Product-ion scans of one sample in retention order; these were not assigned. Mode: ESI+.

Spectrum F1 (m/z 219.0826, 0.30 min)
62.9825 / 0.17, 82.9455 / 0.12, 84.0813 / 0.02, 86.9935 / 0.09,
87.9776 / 0.12, 90.9771 / 0.02, 97.0290 / 0.02, 159.0506 / 0.92,
162.0501 / 0.10, 177.0611 / 0.88, 202.0559 / 0.05, 203.0401 / 0.07,
219.0831 / 1.00

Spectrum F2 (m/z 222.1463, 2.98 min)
50.0498 / 0.05, 70.9892 / 0.07, 119.0494 / 0.08, 119.8650 / 0.07,
176.9807 / 0.08, 196.2087 / 0.08, 199.9966 / 0.18, 222.1462 / 1.00

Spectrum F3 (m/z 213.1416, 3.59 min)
69.0455 / 0.01, 84.9600 / 0.02, 95.0163 / 0.02, 113.0168 / 0.01,
129.0480 / 0.21, 131.0273 / 0.06, 145.0427 / 0.33, 147.0218 / 0.03,
149.9397 / 0.01, 179.0998 / 0.07, 195.1312 / 0.20, 196.1332 / 0.01,
197.1103 / 0.09, 213.1416 / 1.00

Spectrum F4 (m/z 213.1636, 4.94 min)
81.0705 / 0.07, 84.9603 / 0.08, 88.0759 / 0.16, 93.0706 / 0.07,
95.0858 / 0.07, 105.0701 / 0.13, 119.0855 / 0.13, 131.9299 / 0.07,
143.0860 / 0.08, 149.9403 / 0.21, 157.1013 / 0.13, 159.9052 / 0.07,
171.1167 / 0.15, 213.1626 / 1.00

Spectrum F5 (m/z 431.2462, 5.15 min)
107.0229 / 0.07, 137.0348 / 0.08, 413.2345 / 0.21, 414.2999 / 0.11,
431.2471 / 1.00

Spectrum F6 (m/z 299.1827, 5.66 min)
59.0499 / 0.06, 130.0103 / 0.07, 253.1774 / 0.16, 299.1829 / 1.00

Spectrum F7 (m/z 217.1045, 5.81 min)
70.0658 / 0.06, 133.1010 / 0.06, 147.1168 / 0.06, 157.0260 / 0.17,
217.1044 / 1.00

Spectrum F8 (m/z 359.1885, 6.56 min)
56.9657 / 0.10, 128.9860 / 0.04, 146.9960 / 0.05, 183.0327 / 0.04,
189.0053 / 0.03, 201.0433 / 0.03, 236.0729 / 0.03, 247.0637 / 0.06,
320.2560 / 0.50, 321.2595 / 0.19, 322.2620 / 0.04, 341.1788 / 1.00,
342.1804 / 0.07, 359.1898 / 0.55

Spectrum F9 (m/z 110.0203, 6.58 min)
67.0549 / 0.04, 72.9377 / 0.05, 77.9993 / 0.05, 86.0069 / 0.03,
87.0046 / 1.00, 88.0046 / 0.04, 90.9481 / 0.03, 96.0098 / 0.16,
97.0101 / 0.03

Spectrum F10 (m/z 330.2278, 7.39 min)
64.9784 / 0.05, 153.0036 / 0.10, 155.0189 / 0.20, 171.0140 / 1.00,
223.1187 / 0.10, 239.1134 / 0.34, 307.2117 / 0.20, 328.1469 / 0.05

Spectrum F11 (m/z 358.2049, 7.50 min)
74.9247 / 0.05, 317.1785 / 1.00, 318.1809 / 0.14, 335.1890 / 0.28

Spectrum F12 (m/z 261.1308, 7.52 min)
81.0702 / 0.05, 167.9843 / 0.04, 243.2107 / 0.12, 246.2277 / 0.04,
261.1307 / 1.00

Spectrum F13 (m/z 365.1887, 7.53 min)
86.9561 / 0.05, 90.9479 / 0.06, 130.8740 / 0.05, 279.1052 / 0.19,
281.1209 / 0.23, 283.1360 / 0.16, 297.1137 / 0.08, 299.1304 / 0.34,
301.1458 / 1.00, 319.1568 / 1.00, 320.1591 / 0.14, 324.1636 / 0.09,
337.1673 / 0.16, 342.1743 / 0.10

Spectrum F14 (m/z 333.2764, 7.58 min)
86.0094 / 0.07, 112.0625 / 0.06, 333.2768 / 1.00

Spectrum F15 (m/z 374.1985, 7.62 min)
58.8974 / 0.03, 70.9783 / 0.03, 105.9556 / 0.03, 133.8927 / 0.03,
181.0580 / 0.04, 224.9781 / 0.03, 302.2112 / 0.07, 302.2453 / 1.00,
303.2486 / 0.12, 338.2220 / 0.04, 340.1496 / 0.04, 374.2007 / 0.05

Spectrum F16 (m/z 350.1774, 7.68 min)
53.9819 / 0.02, 53.9850 / 0.02, 90.9481 / 0.04, 124.0100 / 0.03,
305.1198 / 0.10, 307.1353 / 0.47, 309.1508 / 0.82, 310.1539 / 0.04,
325.1464 / 0.08, 326.1664 / 0.06, 327.1613 / 1.00, 328.1649 / 0.08,
350.1777 / 0.08

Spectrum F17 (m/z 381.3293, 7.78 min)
94.9530 / 0.04, 129.0481 / 0.14, 145.0426 / 0.21, 206.1565 / 0.04,
353.2150 / 0.04, 354.2083 / 0.32, 363.3185 / 0.06, 381.3290 / 1.00

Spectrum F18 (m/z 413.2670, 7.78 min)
68.9101 / 0.31, 91.0335 / 0.28, 201.9564 / 0.29, 208.8896 / 0.30,
372.1758 / 1.00, 413.2703 / 0.68

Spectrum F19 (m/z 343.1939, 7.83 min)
50.0742 / 0.02, 51.8934 / 0.02, 56.9655 / 0.10, 140.1828 / 0.02,
159.0317 / 0.02, 211.0632 / 0.03, 343.1933 / 1.00

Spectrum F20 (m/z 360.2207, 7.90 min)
56.9656 / 0.02, 57.9766 / 0.02, 120.0774 / 0.02, 319.1943 / 0.63,
320.1970 / 0.08, 328.6881 / 0.02, 337.2047 / 1.00, 338.2076 / 0.11,
341.2052 / 0.02, 355.2171 / 0.04, 360.2213 / 0.05

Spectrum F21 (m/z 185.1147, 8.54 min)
115.9649 / 0.06, 120.9650 / 0.35, 129.1487 / 0.05, 143.9807 / 0.09,
185.1149 / 1.00

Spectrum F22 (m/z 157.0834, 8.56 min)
69.9726 / 0.02, 74.9381 / 0.30, 92.9483 / 0.08, 102.0918 / 0.07,
115.9644 / 1.00, 120.0536 / 0.02, 133.9749 / 0.41, 157.0832 / 0.13

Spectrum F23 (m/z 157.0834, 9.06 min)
57.0706 / 0.05, 74.9383 / 0.29, 92.9484 / 0.13, 102.0917 / 0.20,
102.8553 / 0.05, 115.9643 / 1.00, 133.9746 / 0.51, 157.0840 / 0.25

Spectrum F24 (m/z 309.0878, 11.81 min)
90.9771 / 0.03, 121.9664 / 0.04, 138.9928 / 0.02, 186.9923 / 0.02,
210.0086 / 0.04, 227.0356 / 0.12, 228.0189 / 0.09, 229.0143 / 0.08,
251.0360 / 0.04, 268.0616 / 1.00, 269.0662 / 0.07, 309.0884 / 0.14

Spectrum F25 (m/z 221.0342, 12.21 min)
53.0774 / 0.03, 56.9657 / 0.04, 84.9604 / 0.33, 102.9709 / 0.07,
142.0897 / 0.04, 154.0288 / 0.13, 192.9113 / 0.07, 198.0184 / 1.00,
198.9274 / 0.10, 221.0350 / 0.08

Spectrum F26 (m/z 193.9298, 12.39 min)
58.0659 / 0.31, 84.9602 / 0.23, 107.0492 / 0.08, 113.9640 / 0.07,
131.9742 / 0.06, 135.0441 / 1.00, 141.9705 / 0.05, 170.9145 / 0.21,
170.9727 / 0.10, 188.9244 / 0.92, 193.9297 / 0.33

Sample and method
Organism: Rattus norvegicus
Instrument: Q Exactive
Preparation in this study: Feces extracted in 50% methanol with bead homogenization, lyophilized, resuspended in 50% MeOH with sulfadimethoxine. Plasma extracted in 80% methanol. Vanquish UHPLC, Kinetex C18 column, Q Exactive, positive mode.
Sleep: ad libitum
Treatment: prebiotic diet (GOS and polydextrose)
Strain: Sprague Dawley
Material: blood plasma
Extract: methanol-water methanol-water (4:1)
Latitude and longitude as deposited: 42.06 N, 87.67 W
Time: time point 4
Method: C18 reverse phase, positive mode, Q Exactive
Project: ONR Primary - Stool and Plasma
Accession: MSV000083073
